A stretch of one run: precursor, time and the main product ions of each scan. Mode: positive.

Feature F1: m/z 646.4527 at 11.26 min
99.0766 0.087, 117.0874 0.234, 175.1295 0.271, 177.1097 0.143, 233.1776 0.115, 331.2108 0.128, 337.1019 1.000, 380.2439 0.160, 389.2499 0.216, 409.2620 0.103, 447.2937 0.210, 505.3338 0.256, 563.3752 0.253, 621.4125 0.115

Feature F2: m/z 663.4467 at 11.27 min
117.0854 0.993, 157.1189 0.599, 175.1300 1.000, 331.2079 0.485, 337.1025 0.372, 389.2529 0.382, 433.2705 0.621, 447.2922 0.612, 489.3185 0.434, 505.3297 0.412, 563.3763 0.503, 607.4126 0.456, 621.4123 0.667, 663.4504 0.979

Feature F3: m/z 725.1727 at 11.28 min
99.0754 0.169, 115.0708 0.130, 117.0874 1.000, 157.1191 0.293, 166.1267 0.159, 175.1299 0.587, 233.1722 0.378, 234.1750 0.148, 391.2276 0.143, 409.2676 0.171, 424.2730 0.132, 497.3122 0.171, 621.4396 0.141, 723.4817 0.214

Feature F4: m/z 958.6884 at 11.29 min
117.0885 0.303, 157.1193 0.549, 175.1296 0.468, 186.1214 0.510, 206.1319 0.233, 215.1390 0.214, 233.1707 0.545, 235.1570 0.297, 244.1620 0.290, 251.1792 0.223, 291.2097 0.236, 621.4296 0.343, 956.1864 0.289, 958.6862 1.000

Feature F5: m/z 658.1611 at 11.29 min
117.0890 0.524, 157.1197 0.367, 161.1147 0.339, 175.1286 1.000, 186.1188 0.352, 233.1728 0.695, 291.2157 0.439, 313.1952 0.395, 389.2512 0.417, 433.2794 0.493, 447.2939 0.333, 505.3320 0.423, 549.3585 0.418, 621.4354 0.375

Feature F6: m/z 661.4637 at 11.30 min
115.0715 0.322, 117.0857 0.834, 157.1170 0.315, 175.1300 1.000, 179.1111 0.334, 233.1719 0.750, 389.2520 0.408, 433.2734 0.413, 447.2932 0.394, 505.3350 0.423, 549.3597 0.427, 563.3759 0.447, 607.4005 0.339, 621.4168 0.434

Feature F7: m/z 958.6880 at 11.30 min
115.0692 0.355, 157.1178 0.300, 175.1304 0.575, 186.1199 0.214, 233.1759 0.607, 235.1543 0.243, 273.1837 0.338, 291.2126 0.311, 360.7473 0.283, 407.3085 0.275, 505.3304 0.226, 955.7075 0.351, 956.2192 0.474, 958.6863 1.000

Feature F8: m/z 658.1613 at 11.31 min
117.0866 1.000, 157.1138 0.354, 166.1266 0.297, 175.1287 0.735, 233.1720 0.651, 389.2514 0.315, 433.2736 0.287, 447.2862 0.225, 491.3229 0.470, 505.3342 0.443, 549.3651 0.302, 563.3750 0.236, 607.4003 0.260, 621.4149 0.277

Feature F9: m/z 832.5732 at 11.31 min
87.0392 0.248, 99.0746 0.234, 115.0709 0.269, 117.0858 0.354, 157.1180 0.611, 175.1297 1.000, 177.1105 0.201, 191.1286 0.238, 233.1726 0.762, 291.2164 0.406, 337.1013 0.168, 349.2590 0.179, 830.5750 0.264, 832.5737 0.188

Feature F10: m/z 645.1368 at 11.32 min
115.0706 0.446, 117.0874 0.670, 157.1195 0.407, 175.1290 0.639, 186.1182 0.380, 233.1727 0.812, 389.2497 0.625, 438.2859 0.301, 447.2929 1.000, 448.2921 0.319, 505.3317 0.577, 563.3768 0.674, 621.4202 0.567, 642.1744 0.297

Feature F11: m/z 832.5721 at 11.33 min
99.0772 0.244, 115.0713 0.198, 117.0853 0.579, 133.0809 0.204, 157.1219 0.349, 175.1302 0.724, 221.1363 0.188, 233.1729 1.000, 234.1754 0.198, 264.1742 0.169, 291.2108 0.249, 563.3661 0.171, 830.2747 0.223, 832.5745 0.423

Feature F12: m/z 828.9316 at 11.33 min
115.0697 0.296, 117.0854 0.838, 133.0810 0.252, 157.1179 0.294, 159.1301 0.294, 175.1294 1.000, 176.1336 0.150, 177.1059 0.245, 233.1704 0.558, 255.1574 0.172, 291.2129 0.421, 367.2571 0.162, 549.3285 0.138, 825.5627 0.182

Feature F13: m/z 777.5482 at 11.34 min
117.0873 0.535, 157.1188 0.512, 175.1290 0.869, 206.1372 0.202, 215.1532 0.234, 233.1719 1.000, 273.1972 0.209, 363.9175 0.281, 427.3026 0.202, 447.2945 0.410, 505.3334 0.219, 506.3286 0.250, 563.3702 0.248, 679.4577 0.219

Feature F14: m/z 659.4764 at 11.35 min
117.0870 1.000, 157.1205 0.323, 175.1298 0.894, 186.1189 0.526, 233.1718 0.737, 389.2534 0.312, 431.2758 0.334, 433.2727 0.349, 447.2913 0.546, 491.3156 0.317, 505.3343 0.435, 549.3562 0.508, 563.3745 0.516, 621.4166 0.316

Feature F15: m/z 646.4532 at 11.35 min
117.0856 0.254, 157.1161 0.196, 175.1296 0.474, 186.1212 0.210, 233.1711 0.521, 273.1834 0.229, 291.2120 0.183, 337.1042 1.000, 389.2503 0.497, 447.2923 0.487, 505.3315 0.381, 563.3739 0.410, 564.3793 0.180, 621.4138 0.362

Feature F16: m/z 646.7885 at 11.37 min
115.0712 0.067, 117.0872 0.196, 175.1302 0.093, 186.1193 0.077, 215.1420 0.066, 233.1712 0.122, 291.2106 0.069, 337.1028 1.000, 389.2513 0.107, 438.2835 0.055, 447.2900 0.180, 505.3358 0.134, 563.3744 0.155, 621.4169 0.094

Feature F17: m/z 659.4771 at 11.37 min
115.0704 0.307, 117.0871 0.959, 157.1170 0.453, 175.1295 1.000, 179.1122 0.351, 186.1181 0.261, 233.1703 0.530, 291.2122 0.235, 389.2510 0.475, 433.2750 0.526, 447.2894 0.460, 491.3195 0.361, 607.4037 0.322, 621.4137 0.268

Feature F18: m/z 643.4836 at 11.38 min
115.0700 0.386, 117.0882 0.508, 175.1293 1.000, 186.1218 0.525, 215.1454 0.271, 233.1716 0.646, 291.2162 0.452, 389.2495 0.672, 409.2674 0.424, 447.2950 0.958, 505.3319 0.591, 561.3588 0.282, 563.3762 0.776, 621.4219 0.762

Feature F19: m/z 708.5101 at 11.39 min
115.0708 0.035, 117.0866 0.130, 157.1207 0.040, 175.1309 0.114, 233.1738 0.094, 291.2184 0.047, 365.1349 1.000, 366.1391 0.272, 367.1389 0.047, 389.2507 0.042, 447.2974 0.037, 505.3304 0.036, 621.4234 0.037, 679.4591 0.039

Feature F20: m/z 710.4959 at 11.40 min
115.0722 0.034, 117.0877 0.128, 157.1184 0.081, 175.1315 0.088, 233.1748 0.124, 365.1352 1.000, 366.1389 0.277, 367.1390 0.045, 409.2586 0.033, 447.2920 0.046, 463.2834 0.053, 505.3329 0.035, 621.4178 0.045, 637.4172 0.033

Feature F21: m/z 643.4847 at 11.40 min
99.0757 0.235, 115.0726 0.312, 117.0869 0.763, 157.1194 0.314, 175.1293 0.753, 215.1427 0.241, 233.1716 1.000, 291.2160 0.335, 389.2486 0.336, 447.2915 0.676, 505.3308 0.464, 563.3749 0.476, 621.4188 0.515, 622.4167 0.243

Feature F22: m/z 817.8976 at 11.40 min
115.0715 0.288, 117.0869 1.000, 133.0830 0.211, 157.1184 0.499, 159.1331 0.149, 175.1311 0.684, 176.1358 0.127, 233.1751 0.456, 466.8040 0.127, 783.5012 0.129, 814.6104 0.185, 815.6945 0.237, 815.9156 0.159, 817.8994 0.151

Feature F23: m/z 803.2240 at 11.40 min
115.0698 0.417, 117.0864 1.000, 133.0808 0.207, 157.1181 0.479, 159.1360 0.199, 175.1286 0.620, 215.1601 0.214, 233.1739 0.614, 291.2133 0.289, 389.2457 0.236, 579.3736 0.234, 709.4635 0.202, 801.2364 0.205, 801.5646 0.210

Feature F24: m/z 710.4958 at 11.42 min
115.0697 0.061, 117.0869 0.156, 157.1190 0.044, 175.1288 0.105, 233.1708 0.115, 291.2108 0.044, 337.1010 0.039, 365.1339 1.000, 366.1366 0.353, 405.2417 0.039, 447.2874 0.043, 521.3235 0.040, 637.4211 0.045, 679.4718 0.052

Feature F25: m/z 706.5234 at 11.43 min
87.0386 0.042, 115.0718 0.042, 117.0867 0.108, 157.1171 0.061, 159.1349 0.038, 175.1318 0.099, 233.1744 0.117, 291.2121 0.043, 337.1009 0.039, 365.1349 1.000, 366.1382 0.264, 447.2938 0.042, 463.2882 0.045, 679.4595 0.044

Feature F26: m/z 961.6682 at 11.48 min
175.1305 0.379, 186.1214 0.293, 244.1638 0.399, 273.1857 0.246, 447.2950 0.321, 563.3848 0.289, 621.4220 0.255, 679.4516 0.320, 737.5045 0.272, 958.1821 0.779, 958.6930 0.987, 959.1891 0.898, 959.6842 0.396, 961.6677 1.000

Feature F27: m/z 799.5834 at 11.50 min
99.0760 0.448, 115.0698 0.335, 117.0871 0.554, 157.1180 0.425, 175.1283 1.000, 215.1591 0.266, 226.9463 0.167, 233.1711 0.705, 239.1470 0.131, 264.1789 0.134, 291.2153 0.235, 430.9109 0.131, 447.2862 0.143, 621.4285 0.148

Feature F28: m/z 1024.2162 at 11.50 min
175.1299 0.087, 199.1153 0.114, 256.1585 0.123, 262.1976 0.084, 513.3946 0.222, 529.8583 0.094, 557.4271 0.275, 595.4571 0.082, 645.4763 0.088, 707.5909 0.136, 755.8533 0.100, 843.7361 0.101, 1016.2410 0.131, 1024.2299 1.000

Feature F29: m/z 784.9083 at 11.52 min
87.0381 0.252, 99.0768 0.303, 115.0694 0.701, 117.0853 0.661, 157.1179 0.319, 175.1300 1.000, 215.1621 0.413, 226.9486 0.397, 233.1711 0.709, 291.2112 0.492, 337.1026 0.575, 445.2287 0.462, 447.2870 0.225, 653.4031 0.209

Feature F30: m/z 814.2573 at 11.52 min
115.0713 0.327, 116.0767 0.203, 117.0877 0.623, 157.1203 0.797, 159.1322 0.256, 175.1299 1.000, 176.1334 0.256, 197.1105 0.240, 226.9520 0.214, 233.1723 0.361, 246.1452 0.191, 291.2170 0.253, 407.2931 0.203, 549.3684 0.210

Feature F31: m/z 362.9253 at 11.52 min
90.9746 0.048, 104.9949 0.046, 105.0285 1.000, 106.0313 0.100, 145.0615 0.040, 163.0715 0.374, 164.0744 0.115, 171.1361 0.056, 210.0985 0.040

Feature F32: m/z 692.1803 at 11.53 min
117.0870 0.813, 157.1199 0.554, 175.1289 0.733, 197.1120 0.235, 233.1737 1.000, 234.1769 0.249, 291.2145 0.399, 389.2521 0.249, 419.2585 0.232, 447.2910 0.410, 505.3303 0.277, 535.3439 0.249, 621.4172 0.270, 651.4297 0.261

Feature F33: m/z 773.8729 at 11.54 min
99.0753 0.231, 101.0921 0.227, 115.0733 0.176, 117.0869 0.942, 157.1191 0.320, 175.1298 0.764, 208.1353 0.316, 215.1611 0.221, 233.1712 1.000, 255.1562 0.151, 291.2132 0.395, 535.3513 0.257, 621.4187 0.177, 737.4923 0.237

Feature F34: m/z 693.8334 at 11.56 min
115.0700 0.386, 117.0863 0.780, 157.1160 0.417, 175.1293 1.000, 186.1197 0.324, 215.1446 0.254, 233.1711 0.530, 424.2711 0.298, 447.2909 0.319, 477.3051 0.243, 505.3305 0.238, 535.3517 0.239, 593.3853 0.252, 651.4250 0.291

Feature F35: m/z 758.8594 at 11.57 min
99.0763 0.265, 115.0715 0.280, 117.0866 0.655, 133.0828 0.257, 157.1174 0.544, 175.1303 0.734, 233.1704 1.000, 291.2075 0.293, 407.3053 0.252, 445.2305 0.635, 447.2904 0.326, 621.4178 0.303, 679.4553 0.304, 737.4943 0.428

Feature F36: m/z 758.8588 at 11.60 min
115.0707 0.379, 117.0880 1.000, 157.1170 0.490, 175.1305 0.673, 215.1426 0.191, 233.1731 0.630, 291.2147 0.385, 398.7730 0.196, 445.2317 0.365, 505.3261 0.279, 563.3781 0.238, 621.4172 0.336, 622.4252 0.184, 679.4539 0.229

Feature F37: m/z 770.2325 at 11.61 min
101.0932 0.273, 115.0700 0.213, 117.0862 0.610, 133.0815 0.368, 157.1186 0.616, 159.1334 0.238, 175.1294 0.958, 233.1711 1.000, 244.1652 0.191, 253.1575 0.194, 281.1879 0.185, 291.2205 0.301, 337.1035 0.267, 349.2528 0.194

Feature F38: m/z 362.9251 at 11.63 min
77.0334 0.062, 90.9719 0.053, 105.0292 1.000, 106.0319 0.185, 134.0976 0.108, 158.9614 0.086, 163.0716 0.597, 165.0829 0.039, 175.0828 0.045, 265.1038 0.042, 268.2954 0.049

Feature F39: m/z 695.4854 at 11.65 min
117.0867 0.937, 157.1189 0.636, 175.1301 1.000, 186.1209 0.303, 215.1399 0.316, 233.1707 0.785, 244.1613 0.369, 291.2128 0.408, 389.2521 0.342, 419.2605 0.368, 477.2987 0.411, 505.3338 0.344, 621.4124 0.415, 651.4289 0.390

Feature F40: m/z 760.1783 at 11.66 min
115.0715 0.430, 117.0880 0.938, 157.1180 0.470, 175.1296 1.000, 215.1432 0.520, 233.1729 0.752, 244.1634 0.362, 273.1880 0.319, 291.2137 0.556, 447.2956 0.311, 505.3319 0.528, 679.4581 0.604, 737.5011 0.494, 760.1749 0.481

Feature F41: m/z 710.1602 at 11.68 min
115.0709 0.046, 117.0863 0.068, 157.1181 0.073, 175.1282 0.071, 233.1722 0.066, 249.1647 0.032, 337.1017 0.047, 365.1331 1.000, 366.1380 0.333, 367.1396 0.061, 389.2508 0.042, 447.2909 0.059, 637.4103 0.035, 679.4630 0.033

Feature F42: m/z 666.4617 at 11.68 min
117.0870 0.457, 157.1162 0.306, 175.1283 1.000, 226.9479 0.504, 233.1751 0.639, 291.2113 0.287, 302.2058 0.284, 313.1997 0.310, 353.0730 0.289, 389.2503 0.451, 447.2840 0.564, 505.3344 0.463, 506.3253 0.320, 563.3755 0.578

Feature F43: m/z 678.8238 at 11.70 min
337.1027 0.463, 338.1072 0.062, 365.1341 1.000, 366.1376 0.186, 367.1402 0.033

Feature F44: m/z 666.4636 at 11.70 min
99.0766 0.334, 115.0697 0.360, 117.0873 0.535, 133.0808 0.247, 157.1203 0.410, 175.1292 0.737, 176.1310 0.251, 226.9499 0.364, 233.1725 1.000, 389.2526 0.374, 447.2900 0.529, 505.3277 0.465, 563.3745 0.570, 621.4138 0.663

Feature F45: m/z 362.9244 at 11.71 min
90.9706 0.062, 105.0285 1.000, 106.0307 0.205, 158.9638 0.094, 163.0744 0.436, 164.0739 0.061, 177.1315 0.063, 284.1481 0.055

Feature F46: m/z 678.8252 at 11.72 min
117.0864 0.035, 175.1299 0.033, 337.1029 0.490, 338.1048 0.091, 365.1346 1.000, 366.1383 0.166

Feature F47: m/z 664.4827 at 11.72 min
115.0728 0.225, 117.0883 0.625, 133.0807 0.231, 157.1161 0.329, 175.1284 1.000, 226.9489 0.374, 233.1726 0.634, 291.2162 0.385, 337.1066 0.226, 389.2522 0.404, 447.2901 0.647, 505.3363 0.551, 563.3769 0.267, 621.4115 0.411

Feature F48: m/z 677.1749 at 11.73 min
175.1302 0.057, 233.1732 0.031, 337.1027 0.512, 338.1072 0.065, 365.1342 1.000, 366.1375 0.159

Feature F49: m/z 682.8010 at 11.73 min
117.0890 0.037, 175.1306 0.044, 233.1728 0.059, 337.1041 0.469, 338.1034 0.175, 365.1339 1.000, 366.1375 0.424, 367.1426 0.084, 607.4028 0.033, 665.4406 0.030, 679.4629 0.034, 682.8005 0.106

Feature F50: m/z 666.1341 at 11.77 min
115.0717 0.308, 117.0864 1.000, 157.1185 0.315, 175.1290 0.618, 226.9464 0.387, 233.1738 0.648, 244.1613 0.351, 389.2500 0.442, 438.2897 0.329, 447.2938 0.604, 467.3029 0.407, 505.3319 0.652, 563.3740 0.508, 621.4196 0.445

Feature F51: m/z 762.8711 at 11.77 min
117.0874 0.587, 157.1180 0.785, 175.1280 0.590, 233.1710 0.648, 244.1640 0.356, 438.7896 0.372, 447.2931 0.484, 505.3280 0.430, 679.4491 0.346, 737.4963 0.452, 760.1744 0.466, 760.5100 1.000, 760.8480 0.512, 761.1762 0.341

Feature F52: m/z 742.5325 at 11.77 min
99.0756 0.264, 115.0717 0.400, 117.0860 0.850, 157.1201 0.606, 175.1307 1.000, 186.1177 0.247, 205.1418 0.246, 233.1718 0.912, 255.1545 0.217, 273.1819 0.219, 291.2149 0.605, 521.3242 0.239, 679.4576 0.269, 709.4822 0.292

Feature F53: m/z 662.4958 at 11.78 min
115.0711 0.172, 117.0859 0.535, 157.1203 0.285, 175.1296 1.000, 186.1189 0.238, 233.1698 0.457, 273.1818 0.223, 291.2130 0.254, 389.2516 0.315, 447.2903 0.477, 448.2995 0.239, 505.3356 0.347, 563.3722 0.491, 621.4190 0.307

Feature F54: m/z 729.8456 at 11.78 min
99.0741 0.190, 117.0887 0.255, 157.1172 0.312, 175.1312 1.000, 176.1359 0.222, 191.1236 0.163, 233.1739 0.185, 277.1926 0.167, 291.2175 0.194, 337.1018 0.248, 361.2248 0.190, 447.2833 0.228, 521.3273 0.185, 679.4626 0.208

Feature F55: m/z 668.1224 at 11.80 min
117.0866 0.712, 157.1181 0.480, 175.1297 0.742, 186.1207 0.446, 233.1714 0.615, 291.2122 0.481, 331.2073 0.471, 389.2493 0.894, 438.7895 0.523, 447.2858 0.756, 505.3333 0.593, 563.3762 0.881, 621.4142 0.504, 668.1233 1.000

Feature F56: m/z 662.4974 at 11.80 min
115.0704 0.261, 117.0868 0.801, 157.1184 0.349, 175.1296 1.000, 215.1416 0.214, 233.1726 0.497, 291.2120 0.240, 389.2544 0.353, 409.2642 0.169, 429.2849 0.201, 447.2921 0.674, 505.3408 0.477, 563.3772 0.448, 621.4181 0.348

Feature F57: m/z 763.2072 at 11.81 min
117.0889 0.405, 157.1190 0.472, 175.1288 1.000, 186.1208 0.355, 233.1732 0.588, 409.2683 0.343, 505.3390 0.362, 563.3732 0.393, 621.4155 0.443, 679.4517 0.475, 760.1784 0.594, 760.5089 0.774, 760.8445 0.499, 761.1791 0.576

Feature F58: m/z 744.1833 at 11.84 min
115.0735 0.259, 117.0867 0.797, 157.1189 0.356, 175.1293 1.000, 186.1236 0.235, 216.1269 0.205, 233.1723 0.896, 234.1748 0.205, 244.1632 0.278, 291.2150 0.297, 505.3427 0.206, 623.3901 0.224, 679.4578 0.284, 739.4841 0.295

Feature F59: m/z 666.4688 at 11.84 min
117.0866 0.846, 157.1177 0.346, 175.1297 0.955, 186.1210 0.359, 233.1717 1.000, 273.1817 0.296, 291.2115 0.337, 313.1955 0.400, 389.2506 0.676, 409.2667 0.285, 447.2896 0.931, 505.3316 0.847, 563.3737 0.793, 621.4157 0.567

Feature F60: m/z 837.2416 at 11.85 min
87.0395 0.215, 99.0759 0.277, 115.0714 0.323, 117.0874 0.451, 157.1158 0.251, 158.1205 0.163, 175.1299 1.000, 177.1100 0.143, 226.9444 0.159, 233.1716 0.515, 273.1896 0.132, 291.2138 0.143, 407.2958 0.151, 835.2591 0.135

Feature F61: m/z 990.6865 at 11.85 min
115.0731 0.229, 117.0898 0.164, 175.1331 0.428, 186.1192 0.255, 233.1733 0.266, 244.1672 0.191, 505.3360 0.209, 737.4887 0.221, 795.5333 0.166, 987.2069 0.609, 987.7091 1.000, 988.2106 0.578, 988.7047 0.563, 990.6824 0.427

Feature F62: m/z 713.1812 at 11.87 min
115.0712 0.417, 117.0866 1.000, 157.1210 0.403, 175.1289 0.561, 176.1327 0.198, 226.9454 0.168, 233.1717 0.700, 291.2141 0.265, 349.2540 0.237, 367.1430 0.240, 467.3167 0.185, 505.3376 0.210, 535.3336 0.208, 711.4704 0.204

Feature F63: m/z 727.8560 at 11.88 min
99.0754 0.331, 108.0801 0.279, 115.0717 0.374, 117.0878 0.545, 157.1160 0.448, 175.1309 0.674, 176.1332 0.208, 233.1702 1.000, 291.2135 0.360, 349.2533 0.337, 405.2420 0.252, 419.2579 0.243, 579.3636 0.194, 621.4112 0.267

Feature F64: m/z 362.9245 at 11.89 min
105.0282 1.000, 106.0317 0.153, 108.0413 0.053, 138.1262 0.046, 163.0709 0.448, 164.0776 0.237, 164.1095 0.058, 165.0757 0.104, 184.8870 0.071, 264.1063 0.055, 270.3011 0.046, 277.1378 0.048, 295.0890 0.059, 361.2597 0.044

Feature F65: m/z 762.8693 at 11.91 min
117.0866 0.636, 157.1175 0.406, 175.1292 1.000, 233.1730 0.757, 273.1848 0.468, 389.2462 0.534, 447.2888 0.569, 505.3333 0.378, 563.3785 0.428, 621.4161 0.434, 679.4589 0.452, 737.5011 0.430, 760.5067 0.758, 760.8439 0.416

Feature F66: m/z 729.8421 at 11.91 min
99.0765 0.236, 115.0718 0.391, 117.0864 0.485, 157.1192 0.455, 175.1300 1.000, 233.1705 0.393, 291.2129 0.269, 433.2705 0.289, 447.2890 0.422, 475.3084 0.280, 563.3774 0.271, 621.4101 0.234, 637.4057 0.271, 679.4582 0.298

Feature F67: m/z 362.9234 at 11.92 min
90.9728 0.131, 105.0270 1.000, 105.0711 0.043, 105.0886 0.070, 135.0401 0.064, 163.0704 0.296, 164.0694 0.046, 296.1849 0.052, 304.1579 0.049

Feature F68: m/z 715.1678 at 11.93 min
117.0875 0.600, 157.1199 0.555, 175.1272 0.931, 233.1734 1.000, 273.2017 0.311, 291.2143 0.374, 394.2361 0.286, 424.2680 0.400, 477.3086 0.298, 505.3294 0.330, 563.3809 0.398, 680.4631 0.352, 709.4750 0.299, 710.4747 0.279

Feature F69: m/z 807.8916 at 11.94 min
117.0876 0.713, 157.1191 0.217, 175.1293 1.000, 186.1216 0.228, 195.1384 0.180, 205.1369 0.140, 233.1701 0.420, 234.1732 0.145, 308.2371 0.161, 349.2592 0.207, 446.2845 0.164, 531.3506 0.154, 767.5186 0.171, 805.5729 0.187

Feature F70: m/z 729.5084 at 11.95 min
99.0765 0.339, 115.0721 0.421, 117.0865 0.932, 157.1185 0.275, 175.1286 0.758, 233.1720 1.000, 291.2145 0.402, 389.2478 0.271, 417.2645 0.273, 447.2935 0.339, 505.3374 0.326, 563.3725 0.304, 579.3738 0.222, 695.4557 0.254

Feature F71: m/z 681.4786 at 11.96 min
337.1027 0.464, 338.1074 0.072, 365.1337 1.000, 366.1372 0.238, 367.1415 0.052

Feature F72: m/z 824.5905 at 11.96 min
115.0703 0.278, 117.0887 0.255, 157.1191 0.671, 175.1298 1.000, 233.1715 0.667, 291.2173 0.224, 380.2454 0.218, 465.3382 0.236, 467.3063 0.236, 475.3015 0.242, 679.4583 0.225, 821.8964 0.272, 822.5816 0.295, 822.9100 0.242

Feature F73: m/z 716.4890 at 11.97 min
117.0886 0.500, 157.1178 0.299, 175.1291 0.381, 233.1681 0.339, 366.2267 0.211, 389.2586 0.213, 424.2704 0.200, 447.2922 0.211, 467.3093 0.219, 477.3026 0.245, 563.3810 0.192, 679.4561 0.291, 709.4670 0.301, 716.4873 1.000

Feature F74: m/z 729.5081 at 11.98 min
117.0856 0.390, 157.1193 0.256, 175.1291 1.000, 186.1214 0.187, 206.1360 0.208, 233.1714 0.562, 291.2141 0.198, 405.2427 0.259, 447.2928 0.210, 505.3361 0.182, 592.5267 0.184, 621.4179 0.213, 637.4103 0.190, 679.4537 0.203

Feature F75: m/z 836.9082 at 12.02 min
99.0777 0.417, 115.0714 0.417, 117.0881 0.698, 157.1192 1.000, 159.1300 0.279, 175.1305 0.909, 177.1145 0.267, 233.1731 0.965, 234.1751 0.227, 291.2185 0.432, 349.2620 0.328, 407.2962 0.261, 563.3738 0.224, 795.5461 0.268

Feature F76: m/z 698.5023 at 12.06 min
115.0704 0.214, 117.0866 1.000, 157.1179 0.302, 175.1279 0.467, 226.9532 0.184, 233.1695 0.456, 337.1039 0.463, 380.2443 0.155, 395.2437 0.157, 420.2863 0.153, 433.2729 0.224, 447.2914 0.171, 505.3225 0.176, 665.4460 0.277

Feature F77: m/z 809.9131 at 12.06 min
117.0864 0.218, 133.0819 0.258, 157.1176 0.463, 159.1378 0.255, 175.1309 0.548, 226.9479 0.230, 233.1703 1.000, 235.1562 0.246, 291.2173 0.213, 292.2156 0.229, 563.3549 0.279, 807.5634 0.428, 807.8914 0.656, 809.9014 0.409

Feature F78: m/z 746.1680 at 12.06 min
115.0715 0.887, 117.0873 0.589, 157.1181 0.714, 175.1292 0.962, 197.1151 0.353, 226.9498 0.563, 233.1741 0.667, 287.1887 0.367, 391.2266 0.491, 449.2644 0.399, 563.3661 0.351, 621.4068 0.434, 623.4024 0.482, 746.1642 1.000

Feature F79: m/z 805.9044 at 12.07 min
99.0769 0.208, 108.0811 0.131, 115.0707 0.179, 117.0870 0.657, 157.1185 0.361, 159.1326 0.175, 175.1281 1.000, 215.1551 0.173, 233.1719 0.443, 273.2022 0.133, 291.2121 0.175, 337.0961 0.276, 477.3093 0.132, 737.5068 0.165

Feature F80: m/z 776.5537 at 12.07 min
115.0731 0.177, 117.0854 0.602, 175.1273 1.000, 206.1360 0.195, 215.1620 0.187, 226.9507 0.188, 233.1691 0.298, 234.1749 0.179, 306.2011 0.188, 345.2390 0.193, 389.2577 0.215, 593.3865 0.166, 709.5207 0.451, 710.5215 0.396

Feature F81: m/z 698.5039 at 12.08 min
108.0798 0.246, 115.0720 0.259, 117.0880 0.350, 157.1196 0.311, 175.1310 1.000, 186.1211 0.323, 233.1712 0.572, 291.2130 0.369, 433.2754 0.315, 447.2939 0.344, 505.3343 0.245, 506.3284 0.221, 563.3806 0.229, 679.4558 0.266

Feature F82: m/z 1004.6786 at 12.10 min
183.1336 0.117, 293.1303 0.106, 443.8322 0.102, 513.3906 0.306, 514.3951 0.151, 552.3646 0.100, 557.4203 0.168, 558.4282 0.104, 634.8568 0.100, 954.6744 0.126, 1001.7034 0.332, 1002.2006 1.000, 1002.7206 0.476, 1004.6779 0.985

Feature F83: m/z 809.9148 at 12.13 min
99.0746 0.185, 115.0742 0.330, 117.0863 0.463, 157.1176 0.284, 175.1317 1.000, 186.1186 0.227, 233.1743 0.422, 291.2156 0.228, 337.1046 0.559, 445.2705 0.182, 467.3062 0.182, 679.4568 0.285, 807.2244 0.312, 807.5580 0.194

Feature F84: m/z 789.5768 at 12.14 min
99.0750 0.200, 115.0697 0.478, 117.0860 0.403, 133.0815 0.195, 157.1198 0.704, 159.1343 0.164, 175.1299 1.000, 177.1096 0.166, 226.9475 0.230, 233.1707 0.441, 244.1611 0.151, 283.1753 0.189, 445.2328 0.163, 653.4109 0.173

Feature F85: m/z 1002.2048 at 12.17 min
177.1044 0.098, 233.0974 0.120, 337.1053 0.238, 340.2214 0.112, 442.3223 0.100, 465.8476 0.105, 507.8608 0.106, 513.3929 0.141, 514.4016 0.169, 515.3903 0.115, 557.4229 0.237, 558.4219 0.197, 1000.5748 0.097, 1002.2057 1.000

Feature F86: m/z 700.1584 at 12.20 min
115.0713 0.361, 117.0866 0.577, 157.1180 0.388, 159.1343 0.351, 175.1283 0.685, 215.1424 0.321, 226.9462 0.496, 233.1730 1.000, 291.2148 0.384, 433.2777 0.454, 447.2941 0.446, 563.3745 0.375, 607.3980 0.301, 679.4608 0.296

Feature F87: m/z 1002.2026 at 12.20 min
137.0945 0.216, 243.9403 0.197, 317.1062 0.180, 389.2702 0.260, 467.2215 0.178, 486.3394 0.173, 509.2582 0.176, 513.3971 0.408, 551.8730 0.359, 557.4197 0.218, 596.4124 0.230, 727.1710 0.178, 958.6559 0.182, 1002.2006 1.000

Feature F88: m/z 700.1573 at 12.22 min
115.0701 0.355, 117.0879 0.367, 157.1170 0.369, 175.1283 1.000, 226.9469 0.367, 233.1727 0.421, 237.1583 0.351, 389.2411 0.355, 433.2746 0.320, 447.2924 0.361, 491.3149 0.368, 505.3369 0.348, 563.3788 0.377, 665.4335 0.351

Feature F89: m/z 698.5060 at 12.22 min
99.0761 0.390, 117.0873 0.626, 157.1172 0.395, 175.1297 1.000, 186.1222 0.376, 233.1732 0.961, 375.2327 0.383, 389.2475 0.341, 447.2894 0.316, 460.2977 0.368, 505.3307 0.508, 563.3769 0.343, 621.4174 0.406, 665.4440 0.698

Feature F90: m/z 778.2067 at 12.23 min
115.0693 0.303, 117.0858 0.367, 133.0849 0.197, 157.1177 0.554, 159.1363 0.293, 175.1305 0.936, 186.1173 0.214, 226.9491 0.217, 233.1714 1.000, 291.2110 0.356, 493.2921 0.209, 535.3519 0.196, 551.3424 0.203, 725.4590 0.221

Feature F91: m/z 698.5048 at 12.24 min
117.0857 1.000, 157.1187 0.490, 175.1294 0.743, 233.1703 0.765, 389.2488 0.370, 433.2777 0.431, 447.2888 0.292, 491.3195 0.311, 505.3318 0.498, 563.3743 0.293, 607.4000 0.336, 621.4102 0.306, 665.4385 0.381, 679.4515 0.365

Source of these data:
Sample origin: Mus musculus
Instrument: maXis
Strain: C57BL/6NHsd
Material: feces
Data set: Letrozole Treated Mice Fecal Metabolome
